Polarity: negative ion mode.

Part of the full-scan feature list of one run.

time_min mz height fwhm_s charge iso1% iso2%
2.72 222.820 1.5e1 14 - - -
2.74 416.752 1.5e1 5 - - -
2.75 310.780 3.0e1 14 - - -
2.77 240.859 3.1e1 8 - - -
2.79 390.806 2.8e1 9 - - -
2.79 509.600 2.0e1 7 - - -
2.79 188.882 1.5e1 36 - - -
2.79 214.823 1.3e1 13 - - -
2.81 450.658 2.9e1 8 - - -
2.81 148.893 2.2e1 7 - - -
2.81 187.883 1.6e1 9 - - -
2.82 250.933 3.8e1 11 - - -
2.82 144.888 2.3e1 9 - - -
2.84 137.004 2.7e1 22 - - -
2.84 247.932 2.4e1 34 - - -
2.84 244.849 2.1e1 15 - - -
2.84 238.864 2.1e1 8 - - -
2.84 202.889 2.1e1 41 - - -
2.84 482.676 1.7e1 9 - - -
2.86 301.774 3.3e1 6 - - -
2.86 390.830 1.6e1 7 - - -
2.86 234.863 1.6e1 14 - - -
2.87 238.861 2.0e1 9 - - -
2.89 296.784 2.2e1 15 - - -
2.91 670.554 1.1e1 13 - - -
2.91 245.852 9.1e0 8 - - -
2.92 362.712 3.6e1 6 - - -
2.92 140.895 2.5e1 42 - - -
2.92 218.821 2.0e1 9 - - -
2.92 294.805 1.5e1 8 - - -
2.94 301.778 3.7e1 16 - - -
2.94 451.667 2.1e1 14 - - -
2.94 441.682 1.5e1 8 - - -
2.94 418.783 1.4e1 7 - - -
2.96 214.821 1.6e1 7 - - -
2.98 344.846 2.2e1 17 - - -
2.98 142.889 1.9e1 17 - - -
2.98 166.887 1.7e1 9 - - -
2.98 243.854 1.7e1 11 - - -
2.99 220.826 2.6e1 16 - - -
2.99 142.892 1.9e1 13 - - -
2.99 437.676 1.8e1 8 - - -
2.99 439.658 1.4e1 7 - - -
3.01 217.823 1.7e1 9 - - -
3.03 296.785 2.1e1 12 - - -
3.03 368.728 1.7e1 10 - - -
3.03 116.924 1.1e1 9 - - -
3.04 298.786 3.5e1 17 - - -
3.04 362.711 3.4e1 7 - - -
3.04 244.852 2.3e1 13 - - -
3.04 665.570 1.4e1 9 - - -
3.06 310.770 3.5e1 10 - - -
3.06 143.892 3.3e1 11 - - -
3.06 449.667 1.4e1 9 - - -
3.08 303.779 3.7e1 9 - - -
3.08 143.894 3.7e1 33 - - -
3.08 145.895 1.7e1 9 - - -
3.09 299.779 2.6e1 9 - - -
3.09 995.965 1.7e1 5 - - -
3.11 860.084 3.4e1 3 - - -
3.11 360.707 1.9e1 10 - - -
3.11 505.598 1.7e1 6 - - -
3.15 240.857 3.2e1 12 - - -
3.21 240.862 3.7e1 10 - - -
3.25 166.887 1.9e1 18 - - -
3.30 190.883 2.4e1 7 - - -
3.35 686.872 1.9e1 7 - - -
3.35 145.894 1.6e1 6 - - -
3.35 309.779 1.6e1 7 - - -
3.37 242.861 2.6e1 21 - - -
3.38 542.721 1.4e1 7 - - -
3.40 163.886 2.1e1 9 - - -
3.42 300.778 3.6e1 10 - - -
3.44 301.781 3.5e1 22 - - -
3.45 270.855 2.5e1 7 - - -
3.45 148.897 2.2e1 9 - - -
3.47 143.891 1.7e1 10 - - -
3.50 243.855 1.3e1 8 - - -
3.55 492.725 1.9e1 8 - - -
3.55 163.886 1.3e1 5 - - -
3.59 309.779 1.8e1 9 - - -
3.61 298.790 2.9e1 7 - - -
3.61 142.889 2.3e1 9 - - -
3.61 358.721 2.1e1 7 - - -
3.62 827.114 3.7e1 4 - - -
3.62 312.778 2.2e1 14 - - -
3.64 429.786 2.0e1 8 - - -
3.64 148.896 1.9e1 21 - - -
3.64 102.931 1.4e1 7 - - -
3.66 240.858 3.8e1 28 - - -
3.66 246.930 3.6e1 7 - - -
3.66 446.667 2.5e1 11 - - -
3.71 102.933 1.9e1 9 - - -
3.71 450.653 1.8e1 11 - - -
3.72 340.843 2.0e1 12 - - -
3.72 320.758 1.3e1 8 - - -
3.74 1153.259 2.1e1 11 - - -
3.76 143.892 2.7e1 12 - - -
3.76 140.896 2.2e1 30 - - -
3.76 244.845 2.2e1 13 - - -
3.76 404.711 1.7e1 13 - - -
3.78 238.860 2.1e1 10 - - -
3.78 368.718 1.9e1 10 - - -
3.79 300.784 3.8e1 7 - - -
3.79 143.896 2.3e1 40 - - -
3.79 270.854 1.9e1 6 - - -
3.79 188.881 1.7e1 16 - - -
3.81 301.781 3.6e1 6 - - -
3.81 240.859 3.4e1 6 - - -
3.81 296.783 2.1e1 11 - - -
3.83 310.776 3.4e1 18 - - -
3.83 217.818 1.5e1 11 - - -
3.84 242.859 3.0e1 12 - - -
3.88 243.850 1.8e1 20 - - -
3.93 491.144 3.3e1 10 - - -
3.98 220.822 2.1e1 11 - - -
4.00 240.858 3.1e1 7 - - -
4.00 857.912 3.1e1 6 - - -
4.00 238.861 2.5e1 6 - - -
4.01 248.931 3.6e1 20 - - -
4.05 301.783 3.5e1 10 - - -
4.05 299.779 2.8e1 13 - - -
4.05 606.615 1.6e1 7 - - -
4.05 247.933 1.6e1 5 - - -
4.06 145.894 2.5e1 53 - - -
4.06 190.884 2.5e1 14 - - -
4.06 429.789 2.2e1 21 - - -
4.06 446.660 1.9e1 8 - - -
4.06 236.865 1.7e1 11 - - -
4.08 144.892 3.6e1 68 - - -
4.08 250.932 3.6e1 19 - - -
4.08 360.712 3.1e1 14 - - -
4.08 187.883 1.7e1 10 - - -
4.10 310.777 3.0e1 20 - - -
4.10 202.885 2.1e1 20 - - -
4.12 142.891 1.9e1 27 - - -
4.13 677.052 2.4e1 13 - - -
4.13 148.894 2.2e1 19 - - -
4.13 190.880 2.1e1 10 - - -
4.15 137.004 2.8e1 56 - - -
4.15 448.671 2.4e1 13 - - -
4.18 362.709 2.8e1 8 - - -
4.18 309.768 2.1e1 17 - - -
4.20 246.927 3.5e1 41 - - -
4.20 242.856 3.0e1 12 - - -
4.20 116.926 1.5e1 7 - - -
4.22 692.038 2.8e1 6 - - -
4.23 699.043 2.8e1 8 - - -
4.23 529.698 2.0e1 14 - - -
4.23 166.886 2.0e1 16 - - -
4.25 238.858 2.8e1 9 - - -
4.25 365.711 2.5e1 12 - - -
4.25 259.815 1.2e1 7 - - -
4.25 639.610 1.0e1 7 - - -
4.27 143.894 2.8e1 15 - - -
4.27 366.719 2.7e1 6 - - -
4.27 368.724 1.9e1 9 - - -
4.29 188.881 1.7e1 24 - - -
4.30 298.787 2.8e1 5 - - -
4.32 190.883 2.5e1 8 - - -
4.32 358.719 1.7e1 6 - - -
4.32 219.819 1.5e1 7 - - -
4.34 299.779 2.8e1 7 - - -
4.35 303.780 3.7e1 11 - - -
4.35 140.895 2.8e1 28 - - -
4.35 217.825 1.4e1 9 - - -
4.39 250.935 3.4e1 13 - - -
4.51 250.933 3.1e1 14 - - -
4.54 248.932 3.3e1 9 - - -
4.54 270.852 1.6e1 6 - - -
4.56 361.711 1.7e1 7 - - -
4.57 137.004 2.1e1 6 - - -
4.57 359.708 2.1e1 6 - - -
4.59 296.778 2.3e1 5 - - -
4.59 246.933 2.2e1 6 - - -
4.59 116.923 1.7e1 19 - - -
4.59 188.874 1.5e1 7 - - -
4.61 659.054 2.6e1 6 - - -
4.61 309.775 2.4e1 16 - - -
4.61 148.894 2.2e1 7 - - -
4.63 301.776 3.3e1 19 - - -
4.63 144.890 3.2e1 9 - - -
4.63 363.714 3.1e1 8 - - -
4.63 324.750 1.3e1 11 - - -
4.64 166.885 1.7e1 5 - - -
4.66 719.262 3.3e1 8 - - -
4.66 791.953 2.9e1 7 - - -
4.68 534.679 1.7e1 8 - - -
4.68 243.850 1.5e1 7 - - -
4.69 366.715 2.5e1 14 - - -
4.69 365.706 2.3e1 9 - - -
4.71 299.778 2.7e1 17 - - -
4.71 163.885 1.5e1 9 - - -
4.73 242.855 2.6e1 19 - - -
4.73 270.860 2.3e1 7 - - -
4.73 202.884 1.8e1 12 - - -
4.74 773.172 3.6e1 10 - - -
4.74 137.003 3.1e1 53 - - -
4.78 144.895 3.3e1 12 - - -
4.78 363.699 1.4e1 8 - - -
4.80 144.891 3.1e1 8 - - -
4.80 246.852 2.8e1 20 - - -
4.80 190.882 2.4e1 19 - - -
4.80 148.897 2.2e1 16 - - -
4.86 238.858 2.1e1 11 - - -
4.91 246.930 3.3e1 17 - - -
4.91 145.894 2.2e1 30 - - -
4.93 250.937 3.4e1 13 - - -
4.93 142.892 2.1e1 30 - - -
4.93 166.887 1.2e1 8 - - -
4.95 342.844 1.9e1 9 - - -
4.95 190.880 1.8e1 5 - - -
4.97 244.856 3.4e1 9 - - -
4.97 986.131 3.1e1 7 - - -
4.97 997.121 1.6e1 5 - - -
4.98 360.712 3.2e1 6 - - -
4.98 364.710 2.8e1 6 - - -
4.98 1061.045 2.4e1 6 - - -
4.98 1005.107 2.2e1 7 - - -
4.98 1060.061 2.1e1 7 - - -
4.98 344.848 1.8e1 8 - - -
5.00 1001.109 3.8e1 5 - - -
5.00 248.931 3.1e1 21 - - -
5.02 301.774 3.3e1 12 - - -
5.02 361.712 3.2e1 7 - - -
5.02 477.038 2.0e1 8 - - -
5.02 219.824 1.6e1 5 - - -
5.02 115.917 1.0e1 6 - - -
5.03 202.889 2.1e1 9 - - -
5.03 217.824 1.8e1 17 - - -
5.05 240.857 3.9e1 31 - - -
5.05 300.778 3.5e1 16 - - -
5.05 665.065 2.9e1 6 - - -
5.05 361.700 1.7e1 8 - - -
5.07 218.823 2.3e1 17 - - -
5.08 310.777 3.8e1 39 - - -
5.08 418.783 2.5e1 9 - - -
5.08 246.928 2.4e1 11 - - -
5.08 102.929 1.6e1 6 - - -
5.12 298.786 2.7e1 13 - - -
5.12 116.924 2.4e1 31 - - -
5.12 238.861 2.3e1 10 - - -
5.12 442.673 2.2e1 9 - - -
5.12 174.894 1.3e1 10 - - -
5.14 242.856 3.3e1 13 - - -
5.14 538.707 1.1e1 5 - - -
5.15 220.819 2.2e1 11 - - -
5.15 363.702 2.0e1 12 - - -
5.15 312.783 1.6e1 5 - - -
5.15 595.546 1.3e1 11 - - -
5.19 234.866 1.1e1 6 - - -
5.20 429.788 2.4e1 8 - - -
5.20 340.853 2.2e1 29 - - -
5.20 216.821 1.8e1 17 - - -
5.22 144.890 3.9e1 11 - - -
5.22 979.049 3.6e1 6 - - -
5.22 303.780 3.5e1 8 - - -
5.22 553.173 2.7e1 9 - - -
5.22 163.885 2.3e1 23 - - -
5.22 247.928 1.5e1 22 - - -
5.24 389.113 3.8e1 6 - - -
5.24 101.965 1.7e1 15 - - -
5.24 247.933 1.6e1 18 - - -
5.25 870.126 2.5e1 7 - - -
5.25 360.715 2.5e1 6 - - -
5.25 142.891 2.0e1 5 - - -
5.27 256.835 1.7e1 10 - - -
5.27 184.886 1.4e1 9 - - -
5.29 220.822 2.9e1 4 - - -
5.29 449.662 1.8e1 6 - - -
5.29 316.854 1.7e1 9 - - -
5.31 143.892 2.5e1 9 - - -
5.31 443.184 2.5e1 6 - - -
5.31 166.883 1.8e1 8 - - -
5.32 115.915 1.2e1 9 - - -
5.34 802.239 3.8e1 6 - - -
5.34 250.932 3.5e1 30 - - -
5.34 244.846 2.9e1 6 - - -
5.34 148.896 2.3e1 9 - - -
5.34 238.861 2.2e1 8 - - -
5.36 429.786 2.6e1 29 - - -
5.36 1069.197 2.0e1 6 - - -
5.36 217.817 1.3e1 15 - - -
5.37 296.787 2.3e1 5 - - -
5.39 140.894 2.8e1 43 - - -
5.39 145.892 2.0e1 27 - - -
5.39 217.824 1.9e1 9 - - -
5.39 440.664 1.6e1 8 - - -
5.39 186.880 1.2e1 7 - - -
5.41 320.745 2.1e1 7 - - -
5.41 188.884 1.9e1 9 - - -
5.41 312.773 1.9e1 8 - - -
5.41 163.883 1.6e1 12 - - -
5.42 450.665 1.7e1 9 - - -
5.44 248.929 3.5e1 8 - - -
5.44 202.885 2.6e1 9 - - -
5.44 296.781 2.3e1 7 - - -
5.46 507.608 1.7e1 7 - - -
5.48 143.892 3.2e1 21 - - -
5.48 184.884 1.8e1 33 - - -
5.48 321.751 1.7e1 10 - - -
5.48 243.854 1.4e1 8 - - -
5.49 190.884 2.2e1 14 - - -
5.49 451.652 1.1e1 9 - - -
5.51 361.704 2.5e1 10 - - -
5.51 369.706 1.4e1 7 - - -
5.53 1008.220 3.4e1 5 - - -
5.53 1096.182 2.4e1 5 - - -
5.53 222.819 1.9e1 10 - - -
5.53 239.861 1.4e1 13 - - -
5.54 270.854 2.9e1 33 - - -
5.56 220.824 2.7e1 15 - - -
5.58 301.781 3.1e1 6 - - -
5.58 488.773 1.9e1 10 - - -
5.58 359.705 1.8e1 10 - - -
5.59 246.933 2.5e1 12 - - -
5.59 449.678 2.3e1 7 - - -
5.59 416.739 1.6e1 11 - - -
5.59 357.706 1.5e1 16 - - -
5.61 833.131 2.7e1 6 - - -
5.61 187.879 1.6e1 13 - - -
5.63 389.112 3.5e1 6 - - -
5.63 365.716 2.2e1 6 - - -
5.63 441.682 1.5e1 8 - - -
5.65 224.821 1.0e1 8 - - -
5.68 401.706 1.3e1 6 - - -
5.68 498.608 1.2e1 7 - - -
5.70 298.784 3.1e1 20 - - -
5.70 102.932 2.2e1 15 - - -
5.70 236.863 1.5e1 12 - - -
5.70 163.885 1.4e1 9 - - -
5.70 101.965 1.3e1 24 - - -
5.70 257.822 1.1e1 8 - - -
5.71 239.870 1.7e1 9 - - -
5.71 488.668 1.3e1 11 - - -
5.73 713.201 2.4e1 7 - - -
5.75 142.892 2.1e1 22 - - -
5.75 492.716 2.0e1 8 - - -
5.75 101.962 1.0e1 6 - - -
5.76 301.777 3.5e1 11 - - -
5.76 496.709 1.8e1 8 - - -
5.76 359.713 1.5e1 7 - - -
5.76 219.819 1.3e1 15 - - -
5.76 174.892 1.2e1 14 - - -
5.78 202.885 2.6e1 10 - - -
5.78 187.885 1.9e1 9 - - -
5.80 366.715 2.5e1 14 - - -
5.80 429.792 2.4e1 28 - - -
5.80 244.849 2.3e1 10 - - -
5.80 145.894 2.1e1 27 - - -
5.80 234.869 1.5e1 8 - - -
5.80 239.864 1.4e1 11 - - -
5.80 321.743 1.3e1 6 - - -
5.82 142.891 2.3e1 9 - - -
5.83 401.798 2.1e1 19 - - -
5.83 531.705 2.0e1 10 - - -
5.83 418.787 1.9e1 8 - - -
5.83 174.857 1.1e1 7 - - -
5.85 220.829 2.9e1 6 - - -
5.85 137.006 2.4e1 6 - - -
5.85 367.736 1.7e1 12 - - -
5.85 217.819 1.4e1 8 - - -
5.87 242.857 3.2e1 12 - - -
5.87 261.816 1.2e1 10 - - -
5.88 296.787 2.9e1 8 - - -
5.88 342.846 2.0e1 7 - - -
5.88 115.916 1.4e1 30 - - -
5.90 220.819 2.7e1 10 - - -
5.90 216.820 1.6e1 6 - - -
5.90 229.816 8.1e0 8 - - -
5.92 734.276 3.4e1 5 - - -
5.92 187.885 1.8e1 6 - - -
5.95 951.300 1.3e1 12 - - -
5.97 214.826 1.3e1 10 - - -
5.99 671.901 2.9e1 6 - - -
5.99 360.714 2.4e1 20 - - -
5.99 218.824 2.2e1 14 - - -
5.99 100.928 1.1e1 15 - - -
6.00 550.010 2.7e1 4 - - -
6.00 492.747 1.7e1 9 - - -
6.02 145.892 2.7e1 10 - - -
6.02 299.773 2.4e1 8 - - -
6.02 243.853 1.9e1 10 - - -
6.05 320.749 1.8e1 8 - - -
6.07 116.923 2.8e1 15 - - -
6.07 188.880 2.1e1 39 - - -
6.09 220.824 2.8e1 7 - - -
6.09 148.896 2.2e1 35 - - -
6.09 340.851 2.1e1 30 - - -
6.09 216.819 1.6e1 6 - - -
6.10 246.850 2.7e1 17 - - -
6.12 979.286 3.2e1 6 - - -
6.14 1127.982 3.7e1 6 - - -
6.14 163.885 2.2e1 16 - - -
6.14 246.926 2.1e1 7 - - -
6.16 1035.070 3.8e1 7 - - -
6.16 896.162 3.4e1 6 1 84 -
6.16 238.864 2.9e1 9 - - -
6.16 816.160 2.8e1 5 - - -
6.16 429.789 2.6e1 6 - - -
